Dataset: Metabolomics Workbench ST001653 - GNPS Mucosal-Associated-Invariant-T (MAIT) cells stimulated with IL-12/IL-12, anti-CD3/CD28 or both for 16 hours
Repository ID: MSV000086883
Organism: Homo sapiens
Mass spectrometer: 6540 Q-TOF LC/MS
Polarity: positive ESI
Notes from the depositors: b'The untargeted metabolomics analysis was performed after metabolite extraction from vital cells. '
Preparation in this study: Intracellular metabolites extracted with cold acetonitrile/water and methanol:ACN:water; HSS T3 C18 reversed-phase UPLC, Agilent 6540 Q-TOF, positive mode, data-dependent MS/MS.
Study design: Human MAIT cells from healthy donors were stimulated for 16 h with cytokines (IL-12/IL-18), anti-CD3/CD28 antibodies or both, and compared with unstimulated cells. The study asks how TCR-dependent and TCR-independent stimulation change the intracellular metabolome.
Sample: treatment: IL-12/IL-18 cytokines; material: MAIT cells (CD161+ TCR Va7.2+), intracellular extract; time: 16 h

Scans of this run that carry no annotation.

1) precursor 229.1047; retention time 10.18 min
LARGE (25-100%): 82.9554 84.0518 128.9438 182.9308 184.8602. MEDIUM (5-25%): 112.9871 115.0137 119.0356 123.8461 125.1188 128.9737 170.1503 183.0815 186.9737. SMALL (0-5%): 127.9583 128.1458 143.9818.

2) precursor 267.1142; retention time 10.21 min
LARGE (25-100%): 83.0101 97.0632 113.9592 140.8926 149.0235 149.0952 153.0499 198.9267 210.8807 216.9387 267.1178. MEDIUM (5-25%): 139.9899 193.8688 194.9176 222.9151 250.9108. SMALL (0-5%): 113.9915 140.9463 175.2251 198.9640.

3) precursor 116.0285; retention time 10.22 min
LARGE (25-100%): 72.9842 74.9290 75.0010 80.0598 91.0519. MEDIUM (5-25%): 78.0089 91.0803.

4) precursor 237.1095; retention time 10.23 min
LARGE (25-100%): 89.0604 101.0222 110.9884 133.9236 138.0543 144.0936 152.9621 159.8692 194.1162 237.1075. MEDIUM (5-25%): 84.9603 101.0536 155.8990 155.9252 174.8307 193.0810 221.1060. SMALL (0-5%): 144.1488 193.1063.

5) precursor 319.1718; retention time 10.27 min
LARGE (25-100%): 85.9520 166.0835 220.0619 260.1630 302.8871 319.1708. MEDIUM (5-25%): 84.0426 86.0932 105.0694 160.0140 175.1175 183.1097 214.1432 214.9164 273.8542 274.8954 300.9899. SMALL (0-5%): 163.1095 163.2113 166.1486 202.2067 260.2417 274.9404 277.2238 283.8784 302.9610 303.2184 311.8390.

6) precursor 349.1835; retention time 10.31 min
LARGE (25-100%): 349.1829. MEDIUM (5-25%): 81.0685 124.1199 246.9871 253.1048 257.0690 275.0345 292.1390. SMALL (0-5%): 124.1559 192.0968 202.1063 214.1670 233.1204 236.8491 257.1138 276.8139 279.7610 288.1535 292.1972 292.2224 319.0427 332.1688.

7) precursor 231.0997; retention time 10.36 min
LARGE (25-100%): 111.0772 122.9858 126.0868 131.9276 143.0415 145.0459 170.9282 173.0774 185.8870 194.9223 214.9440. MEDIUM (5-25%): 111.1204 123.0377 131.9580 157.1484 157.1886 173.1359. SMALL (0-5%): 123.0651 185.9440 194.9921.

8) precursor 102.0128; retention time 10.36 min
LARGE (25-100%): 60.9859. MEDIUM (5-25%): 60.0790 62.9821 67.9784. SMALL (0-5%): 72.9358.

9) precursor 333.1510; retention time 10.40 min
LARGE (25-100%): 333.1496. MEDIUM (5-25%): 90.9737 135.0005 149.0729 239.8158 276.9068 287.8683 296.8965 319.1129. SMALL (0-5%): 135.0294 152.1728 167.9809 187.1512 187.1900 239.8439 255.7873 273.9119 287.9433 292.1625 318.7268 318.9256.

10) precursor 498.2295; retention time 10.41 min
LARGE (25-100%): 411.1589 498.2270. MEDIUM (5-25%): 60.9874 202.1033 296.9836 316.1663 321.0789 365.7492 368.9089 368.9821 400.8156 408.7444 411.8679 412.1592 418.1044 420.3421 459.1992 496.0955. SMALL (0-5%): 225.7602 369.1953 411.2783 412.9359 436.9430 492.2994.

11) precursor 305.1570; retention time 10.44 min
LARGE (25-100%): 305.1561. MEDIUM (5-25%): 88.0753 112.0739 163.1107 174.0402 176.9617 231.0109 265.8527. SMALL (0-5%): 81.1072 88.1008 112.1159 171.0777 216.1928 220.8768 236.7588 266.8271 303.1045.

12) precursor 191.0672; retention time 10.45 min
LARGE (25-100%): 60.0506 74.0593 84.9518 107.0476 117.0922 122.9656 130.0482 138.9605 143.1161 151.0620 153.0542 166.9037 175.9152. MEDIUM (5-25%): 66.9382 91.9043 117.1556 123.0110 143.1503 153.1311. SMALL (0-5%): 166.9346.

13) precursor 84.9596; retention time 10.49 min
LARGE (25-100%): 84.9589. MEDIUM (5-25%): 77.2334. SMALL (0-5%): 77.7510.

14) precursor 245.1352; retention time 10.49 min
LARGE (25-100%): 86.0334 86.0948 95.0476 95.0856 102.0526 136.0592 140.9099 185.9166 245.1378. MEDIUM (5-25%): 93.0675 128.8720 143.0899 148.1529 188.9061 201.0659 209.0726. SMALL (0-5%): 136.0983 148.1781 209.1053.

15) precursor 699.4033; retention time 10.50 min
LARGE (25-100%): 699.4001. MEDIUM (5-25%): 90.9750 123.1185 202.1033 203.1085 284.1826 284.9377 403.2137 499.2993 505.9019 532.8330 583.8677 586.8433 620.0057 651.8713 666.5847. SMALL (0-5%): 202.1319 242.7732 399.9202 399.9384 499.0078 501.3051 503.8214 538.8720 543.4042 551.6924 559.1624 583.3657 612.8118 636.7520 641.7114 648.9133 650.8741 651.0068 683.6644 696.0012.

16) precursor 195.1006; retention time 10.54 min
LARGE (25-100%): 84.9627 97.9673 120.9552 142.0833 178.0836. MEDIUM (5-25%): 138.0905 147.9834 150.1156 151.8427. SMALL (0-5%): 85.0050 142.1287 142.1674.

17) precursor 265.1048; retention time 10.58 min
LARGE (25-100%): 67.0543 84.9603 96.0671 132.9643 149.0574 187.0263 188.9035 190.9986 206.0192 209.0784 234.9330. MEDIUM (5-25%): 130.0746 149.0847 183.8957 194.1144 208.1154 209.9876 221.0180 226.8642 228.1612. SMALL (0-5%): 161.9373.

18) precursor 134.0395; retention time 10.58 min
LARGE (25-100%): 60.9858 75.0010 92.9013 105.0128. MEDIUM (5-25%): 64.0881 86.0160 88.0116 88.9899 92.9284 121.0857. SMALL (0-5%): 64.0705 75.0371 92.9415.

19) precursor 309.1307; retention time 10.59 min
LARGE (25-100%): 123.1178 129.1004 234.8675 261.8899 270.9127 279.1161 290.9136 291.1145 309.1276. MEDIUM (5-25%): 71.1015 118.0839 137.0015 139.0076 202.8200 256.9409 263.9817 279.1534. SMALL (0-5%): 270.9576 284.8171.

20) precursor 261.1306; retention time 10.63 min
LARGE (25-100%): 68.0233 84.9588 119.9538 170.9286 173.0454 261.1325. MEDIUM (5-25%): 94.9722 115.0520 126.8728 138.1189 152.1474 202.1085. SMALL (0-5%): 84.9964 123.1230 170.9680 171.0091 173.0795 259.0465.

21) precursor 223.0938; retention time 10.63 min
LARGE (25-100%): 71.0505 92.9664 96.9363 96.9600 97.9478 137.9650 138.9711 141.9312 166.9545 182.0522. MEDIUM (5-25%): 71.0673 93.9741 138.0045 167.0031 194.0390 219.9892. SMALL (0-5%): 71.0971 97.9718 138.0208.

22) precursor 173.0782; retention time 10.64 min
LARGE (25-100%): 67.0552 72.9350 90.9010 92.9490 96.9604 100.9283 101.9381 116.0497 124.9614. MEDIUM (5-25%): 67.0907 100.9429 160.1002. SMALL (0-5%): 72.9718 97.0063.

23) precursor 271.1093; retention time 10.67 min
LARGE (25-100%): 74.0948 83.0073 97.0627 110.0962 133.0089 141.0329 172.9325 176.8755 182.9329 197.0732 239.1235. MEDIUM (5-25%): 83.0465 129.1019 170.1550 175.0450 197.1133 207.0436 248.8304. SMALL (0-5%): 97.1049 175.0823 177.1693 197.1337.

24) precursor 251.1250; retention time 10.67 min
LARGE (25-100%): 109.0650 111.9934 128.9430 136.9276 251.1232. MEDIUM (5-25%): 99.9594 123.0768 136.0399 158.9723 179.0434 182.0466. SMALL (0-5%): 109.1157 123.1352 128.9856 129.0014 164.0643.

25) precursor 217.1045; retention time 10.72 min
LARGE (25-100%): 69.0689 83.0478 84.9583 96.0503 96.9962 102.9950 128.8712 176.9849 198.9278 217.1049. MEDIUM (5-25%): 69.1032 97.0178 102.0890 113.0552 128.8934 199.1466. SMALL (0-5%): 71.0349 85.0009.

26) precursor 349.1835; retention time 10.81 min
LARGE (25-100%): 349.1828. MEDIUM (5-25%): 72.0786 90.9764 99.0436 109.1015 118.0845 123.1134 155.1047 168.9767 180.9416 185.0970 213.1494 241.8946 261.0954 307.1494 314.9930 327.2227. SMALL (0-5%): 75.9622 86.1157 169.0001 194.1273 194.2316 198.9646 199.1309 201.9638 256.0266 256.0943 261.1359 299.8776 308.1413 309.9221 313.9742 327.2740 334.8003.

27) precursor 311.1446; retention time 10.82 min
LARGE (25-100%): 81.0679 84.9571 93.0294 107.9699 153.1295 181.0627 193.0465 194.0108 197.0536 229.0036 267.1226 293.1219 311.1457. MEDIUM (5-25%): 83.9202 94.9741 123.0768 155.8302 179.9436 219.0553 225.1037 229.0234 253.1667 272.0180 275.1609. SMALL (0-5%): 108.0034 108.0173.

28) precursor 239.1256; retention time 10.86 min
LARGE (25-100%): 68.9947 86.0965 103.0716 117.9559 154.0517 166.9920 180.0944 206.0228 221.8499 239.1220. MEDIUM (5-25%): 103.0947 154.0926 154.1103 155.9644 160.8597 167.0201 221.8765. SMALL (0-5%): 69.0310.

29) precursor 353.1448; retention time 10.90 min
LARGE (25-100%): 89.0586 91.0529 104.9996 123.1145 153.0528 199.0281 204.9529 218.0303 236.1337 241.0341 248.1289 251.9978 253.1633 265.1356 273.1621 315.0582 320.1461. MEDIUM (5-25%): 89.0949 123.1586 130.0660 172.0400 218.1391 227.9695 241.0706 250.1603 317.8102 324.0347 329.1964 350.0096.

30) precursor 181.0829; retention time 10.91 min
LARGE (25-100%): 80.9643 95.0859 97.9694 100.9329 122.9491 124.9546 133.9831. MEDIUM (5-25%): 79.0556 95.9480 123.0783. SMALL (0-5%): 80.9900 96.0324 125.0024.

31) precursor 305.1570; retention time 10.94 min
LARGE (25-100%): 305.1561. MEDIUM (5-25%): 86.0585 95.0853 159.1129 168.9675 203.8839 209.1327 249.0052. SMALL (0-5%): 125.1154 140.1159 140.1420 148.1184 162.9050 173.0223 203.9221 209.1719 209.1964 215.8636 249.0445.

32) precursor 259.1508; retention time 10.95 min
LARGE (25-100%): 85.0286 97.9905 116.9167 144.9144 173.0506 204.2106 205.1054 259.1473. MEDIUM (5-25%): 84.9507 170.1194 173.0934 173.1084 177.1160 204.2359 242.8790. SMALL (0-5%): 98.0200.

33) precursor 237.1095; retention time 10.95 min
LARGE (25-100%): 84.9596 93.9731 97.0632 155.0351 181.0726. MEDIUM (5-25%): 94.0128 130.0229 130.0348 152.0587 158.1589 180.1671 191.9505. SMALL (0-5%): 129.8340 152.0957 171.1412.

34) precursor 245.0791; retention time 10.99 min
LARGE (25-100%): 84.9596 87.0999 137.0262 141.1255 142.0849 156.9696 158.9679 174.8423 188.9029 219.0548. MEDIUM (5-25%): 84.9988 157.0271 157.8776 160.8982 172.9296 186.0315 228.9190 231.1395. SMALL (0-5%): 159.0211 228.9342.

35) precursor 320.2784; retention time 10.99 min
LARGE (25-100%): 88.0751 136.0611 145.0150 176.9958 216.1947 266.2422 277.9982 303.2668 320.2799. MEDIUM (5-25%): 64.0133 95.0842 109.0998 118.0841 123.1131 130.0789 142.9043 149.0705 157.0132 168.1001 233.1242 235.1291 288.1921. SMALL (0-5%): 67.9783 88.1090 95.1016 118.1131 136.1106 178.0819 233.0688 233.0954 263.0164 266.3195 277.8709 282.2512 291.1208 305.1279.

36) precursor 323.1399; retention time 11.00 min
LARGE (25-100%): 97.0275 112.1123 146.9077 153.1001 167.0300 205.9483 239.0603 263.9055 265.0986 266.8816 276.2195 291.1172 293.1476 323.1440. MEDIUM (5-25%): 60.0426 167.0875 208.1361 233.0666 266.9234 286.9426. SMALL (0-5%): 206.0134.

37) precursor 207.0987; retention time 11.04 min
LARGE (25-100%): 84.9583 106.9726 122.0421 127.9648 139.0009 147.9070 149.9080 150.0901 207.0996. MEDIUM (5-25%): 81.9865 84.9839 85.0056 85.9223 115.0294 120.9555 140.8389 150.1239 190.7699. SMALL (0-5%): 128.0312.

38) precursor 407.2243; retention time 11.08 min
LARGE (25-100%): 407.2222. MEDIUM (5-25%): 86.0950 90.9753 152.0559 181.0431 202.1026 204.9787 310.8905 375.1634. SMALL (0-5%): 140.1051 185.1271 202.1319 203.0641 236.0278 249.0058 276.9180 307.2971 308.0361 312.8640 317.7902 318.8945 348.9904 375.2181 391.3016 394.0071.

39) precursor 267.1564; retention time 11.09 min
LARGE (25-100%): 81.0315 81.0687 101.0335 109.0318 123.0386 151.0714 179.0338 179.0660 182.1507 182.9338 204.9069 206.1502 230.9577 251.1183 251.1522. MEDIUM (5-25%): 81.1090 86.0584 182.1783 191.0262 200.9173 205.0907 205.7956 209.9721 250.9050. SMALL (0-5%): 101.0659 182.2011 205.8387.

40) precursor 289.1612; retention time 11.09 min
LARGE (25-100%): 123.1147 149.9755 189.0874 193.1408 214.8169 227.1276 232.8588 233.0797 260.9563 272.8910 289.1625. MEDIUM (5-25%): 66.0039 125.0921 176.0647 185.0602 222.1418 254.8926. SMALL (0-5%): 150.0091 193.2106 227.1712 232.9039 232.9361 270.9572.
